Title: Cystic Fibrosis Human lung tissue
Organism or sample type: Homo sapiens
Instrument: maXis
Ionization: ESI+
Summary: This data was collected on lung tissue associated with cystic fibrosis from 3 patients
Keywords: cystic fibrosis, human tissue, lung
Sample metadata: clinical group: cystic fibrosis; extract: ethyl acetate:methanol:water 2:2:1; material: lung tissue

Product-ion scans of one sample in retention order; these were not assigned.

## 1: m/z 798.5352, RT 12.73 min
over 40% | 195.003	184.074	798.535
10 to 40% | 146.983	655.563	796.614	605.540	619.471	339.290	627.531	796.500	606.551	198.975	782.571	794.493	604.539	265.256	795.504
up to 10% | 603.534	783.581	786.598	441.238

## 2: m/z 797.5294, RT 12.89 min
over 40% | 195.003	797.528	184.074
10 to 40% | 604.538	605.541	198.976	603.533	794.500	146.983	793.498	655.562
up to 10% | 795.504	121.104	341.299	339.289	625.508	794.599	786.607	150.139	176.992	265.251	656.571

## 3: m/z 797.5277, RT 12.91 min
over 40% | 195.003	184.073	797.525	604.536
10 to 40% | 605.536	198.972	794.505	603.532	793.490	795.495	655.571	146.981	339.290	656.561
up to 10% | 265.253	782.560	625.505	176.993	135.114	794.597	340.292	606.534

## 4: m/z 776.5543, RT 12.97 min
over 40% | 184.074
10 to 40% | 146.984
up to 10% | 195.004	774.634	772.516	603.532	185.079	125.001	773.522	604.532	595.469	774.538	605.536	573.495	756.559	198.976	752.516	596.482	361.279	339.287	439.208	196.006

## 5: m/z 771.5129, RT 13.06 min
over 40% | 184.073	771.517	195.003	578.523
10 to 40% | 579.523	146.981	196.005
up to 10% | 760.584	629.558	577.515	603.543	756.556	769.503	768.555	633.531	95.085	313.272	757.558	730.544	769.558	314.283	247.242

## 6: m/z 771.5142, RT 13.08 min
over 40% | 184.074	195.004	771.515
10 to 40% | 578.522	579.523	577.523	146.982
up to 10% | 768.560	760.585	726.561	603.524	135.118	761.582	176.988	769.559	757.565	769.606	239.239	314.277	123.118	734.568	185.075

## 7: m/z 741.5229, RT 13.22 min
over 40% | 599.499	184.073	600.502
10 to 40% | 313.274	741.525	725.545	551.498
up to 10% | 330.278	601.506	124.995	221.227	314.273	703.561	726.555	146.978	239.236	119.085	552.513	368.277	597.501

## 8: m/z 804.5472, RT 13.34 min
over 40% | 184.073	804.544	146.982
10 to 40% | 625.516	603.534	802.536	621.489
up to 10% | 749.511	185.076	125.003	600.502	622.479	800.541	524.315	619.466	465.242	745.466	599.502	163.150	133.102	263.233	267.272

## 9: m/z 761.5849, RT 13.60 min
over 40% | 184.073
10 to 40% | 761.586
up to 10% | 757.555	185.077	125.000	758.558	186.077	759.567	104.108	339.295	621.489

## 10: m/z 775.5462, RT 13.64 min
over 40% | 184.074	146.982	339.289
10 to 40% | 595.470	573.488	390.274	725.562	341.303	719.453	385.276	463.220	633.521	773.542	542.492	773.497	574.489	741.549	123.116	726.546	772.554	752.520	292.300

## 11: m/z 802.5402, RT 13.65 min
over 40% | 184.074
up to 10% | 146.982	621.490	185.075	599.501	124.999	745.474	600.506	802.531	800.548	782.571	799.541

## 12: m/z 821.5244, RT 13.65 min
over 40% | 184.074
10 to 40% | 146.982	806.573	808.573	821.516	819.522	645.481	185.078
up to 10% | 629.551	463.219	124.999	809.572	761.598	817.558	625.520	818.512	818.598	465.231	752.519	782.566	464.221	198.978

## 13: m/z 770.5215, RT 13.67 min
over 40% | 184.074
10 to 40% | 768.553	146.983	626.521	625.516
up to 10% | 756.555	767.538	766.541	385.273	339.290	627.523	185.077	770.518	752.523	195.002	578.528	595.484	757.558	714.484	105.068	313.273	577.517

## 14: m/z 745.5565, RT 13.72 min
over 40% | 184.073
10 to 40% | 745.554
up to 10% | 385.271	600.511	692.523	508.285	186.076	743.518	741.528	714.516	185.077	703.552	146.982	105.070	742.556

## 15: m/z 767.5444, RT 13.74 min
over 40% | 184.073
10 to 40% | 764.552	625.517	765.561	626.517	756.549	185.076	146.981
up to 10% | 767.552	752.521	577.511	627.522	725.553	339.289	753.519	730.529	569.464	542.488	578.519	124.999	164.005	757.560

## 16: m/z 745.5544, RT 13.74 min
over 40% | 184.074
10 to 40% | 745.555	185.075
up to 10% | 607.500	385.273	146.981	124.999	600.504	364.261	742.529	98.983	714.510	725.542	601.504	741.522	743.534

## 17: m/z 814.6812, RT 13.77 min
over 40% | 184.074
10 to 40% | 812.614	146.982
up to 10% | 814.687	812.567	185.075	810.600	805.552	804.553	207.998	124.999	811.603	186.074	757.557	621.487	756.545	167.983	629.555	811.509	645.485	810.480	745.477

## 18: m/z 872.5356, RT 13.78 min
over 40% | 804.547	872.535	621.483	146.981
10 to 40% | 805.550	599.507	622.489	745.473	806.549	746.477	184.076	623.494
up to 10% | 804.663	625.511	808.600	600.502	313.274	807.539	441.227	603.528	740.513	747.494

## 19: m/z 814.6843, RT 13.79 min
over 40% | 184.073
10 to 40% | 146.981	812.611	185.076
up to 10% | 810.587	804.544	814.673	95.084	811.596	125.000	756.551	808.578	186.077	778.521	805.557	207.999	810.502	806.556	757.522	633.505

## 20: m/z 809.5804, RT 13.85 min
over 40% | 184.072
10 to 40% | 806.558	809.581	805.549	146.981	807.564
up to 10% | 185.075	622.483	804.548	603.532	621.480	625.515	782.574	746.481	125.000	623.484	207.996	600.503	186.076	133.099	601.497	745.485

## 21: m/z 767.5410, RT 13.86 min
over 40% | 184.072
10 to 40% | 625.511	146.980	767.548	725.551
up to 10% | 752.517	185.075	626.518	764.554	577.515	167.974	753.513	731.546	621.475	124.998	730.529	622.485	756.540	341.302	765.553	726.555	666.482

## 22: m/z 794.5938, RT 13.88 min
over 40% | 184.074
10 to 40% | 782.568	783.571	146.981
up to 10% | 792.586	621.481	784.572	185.076	794.603	786.595	124.999	622.487	313.272	599.498	779.533	778.539	725.555	745.480	542.492	623.484	186.080	790.573

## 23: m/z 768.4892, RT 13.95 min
over 40% | 184.073	768.490
10 to 40% | 625.521	766.552	146.982	765.533
up to 10% | 626.518	185.075	167.979	185.992	764.526	339.289	730.539	725.558	627.530	577.525	621.481	125.000	151.152	745.472	164.009	98.985

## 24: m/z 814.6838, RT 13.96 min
over 40% | 184.074
10 to 40% | 812.613
up to 10% | 814.681	185.076	811.596	208.002	810.580	804.549	146.981	805.559	125.001	621.499	542.480	186.078	806.541	622.497	625.534	761.494	810.497

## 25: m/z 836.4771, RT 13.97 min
over 40% | 184.074	768.487	804.551
10 to 40% | 834.592	621.481	146.982	805.552	622.492	836.482	769.490	834.524	833.602
up to 10% | 782.568	832.569	313.274	770.470	542.541	745.474	725.548	653.588	654.595	655.575

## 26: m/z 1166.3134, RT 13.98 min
over 40% | 804.550	184.073	782.566	805.553
10 to 40% | 783.568	745.476	808.571
up to 10% | 784.564	806.545	760.477	807.571	787.592	185.075	621.487	746.471	752.509	725.542	756.564	766.531	767.509

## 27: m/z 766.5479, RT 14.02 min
over 40% | 184.073
10 to 40% | 625.522	764.522	766.549	626.518	146.981	725.559
up to 10% | 185.076	762.598	621.485	185.987	120.967	339.289	577.510	167.979	601.508	623.493	164.008	542.488	725.443	265.251	726.554

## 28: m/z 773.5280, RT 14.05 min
over 40% | 184.074
10 to 40% | 771.571	770.572	773.537	185.078	146.982
up to 10% | 769.493	186.082	770.498	120.967	390.286	279.275	766.546	463.231	629.555	124.999	744.562	767.545

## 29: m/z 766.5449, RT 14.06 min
over 40% | 184.073
10 to 40% | 764.519	625.516	626.519	167.979	146.981
up to 10% | 185.075	164.009	120.966	601.520	185.990	725.541	145.999	726.560	265.250	725.442	623.497	105.070	762.587	542.490	579.529	226.018

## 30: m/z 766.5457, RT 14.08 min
over 40% | 184.073
10 to 40% | 764.520	625.516	725.555	185.076
up to 10% | 185.988	146.981	167.978	579.532	164.009	124.999	626.517	726.554	120.964	226.021	341.303	602.525	621.471	762.501	624.499	386.278	542.481

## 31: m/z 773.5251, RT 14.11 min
over 40% | 184.073	773.528
10 to 40% | 769.498	770.567	771.571	185.074	164.008	120.966	770.483
up to 10% | 195.001	146.981	729.484	746.498	125.000	744.548	631.497	738.517	621.481	740.519	186.074	489.232	463.204

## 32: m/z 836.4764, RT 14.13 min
over 40% | 184.072	768.493
10 to 40% | 804.549	769.493	836.478	146.981	834.597	747.483	621.488	832.580	834.540	833.572	782.572	622.495
up to 10% | 185.078	725.554	745.476	124.998	770.498	599.510	805.545	561.472

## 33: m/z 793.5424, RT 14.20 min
over 40% | 184.072	605.546
10 to 40% | 606.550	790.558	782.565	791.563
up to 10% | 621.480	793.539	725.553	783.568	607.554	146.981	341.303	745.470	666.474	726.553	667.479	340.285	185.077	786.578	625.513	339.285

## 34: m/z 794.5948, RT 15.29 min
over 40% | 184.074
10 to 40% | 605.556	794.605	146.981	185.073	782.564	542.497	725.555	792.582	783.572
up to 10% | 125.002	606.556	621.474	729.512	786.638	728.523	755.533	523.461	745.484	666.482	791.570	622.473

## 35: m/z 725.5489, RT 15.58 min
over 40% | 146.981	184.073	725.554
10 to 40% | 361.273	523.469	542.491	364.261	543.496	545.455	583.504	279.264	669.445	546.454	266.282	362.274
up to 10% | 211.203	667.478	280.264	544.492	584.505	524.476	133.098

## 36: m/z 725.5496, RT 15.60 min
over 40% | 146.982	184.073	725.549
10 to 40% | 361.274	364.262	523.470	542.493	583.497	545.452	669.439	362.282	584.511	543.498	365.262
up to 10% | 119.083	204.187	524.470	413.202	203.175	211.205	239.237	502.488

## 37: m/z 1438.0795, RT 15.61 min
over 40% | 184.074	1438.083	706.537
10 to 40% | 732.550	707.536	733.554	728.518	729.509
up to 10% | 185.075	1436.104	1435.075	746.549	708.538	1435.005	124.997	186.077	704.562	703.570	1434.086	725.539

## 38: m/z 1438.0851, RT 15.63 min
over 40% | 184.073	732.551	706.539
10 to 40% | 1438.088	707.541	728.519	733.558
up to 10% | 730.530	704.585	185.078	1434.065	729.519	1436.035	1435.114	1435.028	734.556	708.541	720.560	755.543	915.629

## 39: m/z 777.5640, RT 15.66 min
over 40% | 184.074
up to 10% | 146.982	754.538	185.077	774.620	775.639	728.528	755.540	635.539	625.507	775.593	105.072	732.547	313.272	387.290	606.561	362.284	773.552	575.501

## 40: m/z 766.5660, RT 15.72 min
over 40% | 184.074
10 to 40% | 766.572
up to 10% | 706.535	754.537	146.983	732.554	621.483	755.543	627.540	185.076	186.077	762.583	728.520	725.559	729.516	107.085	733.549	764.540	577.511	599.499	756.543	549.486

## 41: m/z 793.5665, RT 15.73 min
over 40% | 184.073
10 to 40% | 605.550	606.552
up to 10% | 733.554	185.076	790.562	791.573	754.535	732.555	728.528	265.253	186.077	734.563	782.583	726.554	621.476	789.611	669.435	725.552	146.980	603.535	651.520

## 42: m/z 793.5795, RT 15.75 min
over 40% | 184.074
10 to 40% | 605.552	606.549
up to 10% | 793.589	146.983	790.565	732.553	791.568	185.077	728.507	754.522	789.619	780.571	782.575	756.541	669.437	755.528	733.564	186.073	265.260	607.554	777.544

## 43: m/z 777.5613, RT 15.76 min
over 40% | 184.074
10 to 40% | 146.982	124.997
up to 10% | 754.533	185.076	775.629	755.525	107.087	732.564	774.631	605.573	361.273	549.493	237.225	729.526	751.576	467.244	721.484	571.474	756.519

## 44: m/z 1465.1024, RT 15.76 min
over 40% | 184.074	732.552
10 to 40% | 1465.110	733.552	734.564	754.544
up to 10% | 185.077	728.523	755.546	758.578	1461.067	707.549	695.468	669.465	746.570	1460.080	804.554	706.538	1439.131	729.522	735.562	1462.052

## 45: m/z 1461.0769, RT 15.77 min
over 40% | 184.074	732.555
10 to 40% | 733.555	728.524
up to 10% | 754.532	707.544	755.542	758.574	734.561	706.540	1461.067	98.986	729.524	1457.079	185.077	704.566	725.531	726.566	198.092	732.647	545.451	746.568

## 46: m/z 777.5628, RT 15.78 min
over 40% | 184.074
10 to 40% | 146.982
up to 10% | 755.525	754.531	732.557	124.999	774.626	775.634	185.076	635.533	774.527	98.989	575.498	595.466	721.482	389.308	571.463	639.577

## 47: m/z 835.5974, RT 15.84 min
over 40% | 184.073
10 to 40% | 835.607
up to 10% | 651.534	185.075	831.571	146.980	124.998	833.587	173.126	832.591	732.555	652.536	186.078

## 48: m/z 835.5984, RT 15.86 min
over 40% | 184.073
10 to 40% | 835.598
up to 10% | 651.543	146.982	832.578	185.075	652.501	833.585	754.549	652.550	748.504	653.538

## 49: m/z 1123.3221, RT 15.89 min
over 40% | 754.530	184.073	755.531
10 to 40% | 732.548	756.539	728.508	758.565	695.458	780.543	706.525	782.553	733.552	760.581
up to 10% | 571.465	726.555	781.545	721.459	759.566	707.550	725.543	146.979	809.589

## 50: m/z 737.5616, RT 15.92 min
over 40% | 184.073
10 to 40% | 733.554	734.558	185.076
up to 10% | 735.562	186.078	124.998	732.551

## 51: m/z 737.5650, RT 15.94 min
over 40% | 184.074	733.555
10 to 40% | 734.560	185.076	735.562
up to 10% | 186.078	125.001	732.552	728.509

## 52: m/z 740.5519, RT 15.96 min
over 40% | 184.074
10 to 40% | 732.553	601.521	146.983	728.524	695.461
up to 10% | 733.549	740.553	185.078	706.541	729.536	736.567	125.002	571.474	725.567	734.557	549.493	602.515	726.542	737.566	442.241	572.469

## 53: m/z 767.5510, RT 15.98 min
over 40% | 184.074
10 to 40% | 754.538	758.573	146.982	755.544	597.486	627.537	571.468
up to 10% | 721.479	759.574	185.078	732.555	575.505	695.462	598.485	549.484	760.584	572.478	164.009	696.463	186.075	757.555

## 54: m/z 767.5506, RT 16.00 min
over 40% | 184.073
10 to 40% | 758.569	754.534	146.983	759.571	755.535
up to 10% | 597.488	732.556	185.078	571.469	627.534	721.477	628.541	625.512	598.485	575.504	549.487	695.461	722.482	756.539	239.237	577.504

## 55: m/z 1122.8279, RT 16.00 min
over 40% | 184.073	780.553	754.533
10 to 40% | 758.565	732.550	755.534	781.548	759.576	728.519	146.983	696.468	733.551	734.555
up to 10% | 756.546	729.525	782.564	185.075	706.536	726.556	666.472	597.479	695.450

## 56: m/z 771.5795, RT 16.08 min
over 40% | 184.075
10 to 40% | 758.573	146.984	759.576
up to 10% | 754.539	185.077	755.544	575.506	760.587	767.579	768.583	125.002	732.556	597.489	627.527	757.556	598.498	769.586	576.504	186.081	756.556	721.486

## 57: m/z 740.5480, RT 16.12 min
over 40% | 184.073
10 to 40% | 146.980	732.559	740.544
up to 10% | 185.074	728.525	163.145	602.525	601.522	729.519	575.505	733.549	599.496	549.485	738.548	361.274	706.526	736.567	727.561	572.480	707.540	279.270

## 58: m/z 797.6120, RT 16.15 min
over 40% | 184.072
10 to 40% | 605.545	606.552	185.076	195.001	146.980	780.552
up to 10% | 125.000	794.602	795.607	781.548	728.520	265.247	758.567	755.530	793.590	760.570	607.518	759.557	794.509	722.484	607.558

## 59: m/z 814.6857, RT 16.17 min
over 40% | 184.073
10 to 40% | 812.609	627.532
up to 10% | 814.689	185.076	628.531	780.549	341.306	812.547	146.982	207.998	125.001	810.589	758.560	759.572	781.553	782.542	811.588	575.506	629.534	361.269	631.552

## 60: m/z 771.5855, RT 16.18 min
over 40% | 184.074
10 to 40% | 758.567	146.982	759.568	767.573
up to 10% | 185.077	597.484	768.577	721.474	754.536	575.499	598.485	722.472	760.570	755.534	769.573	186.077	628.538	627.536	731.488	164.005	756.546
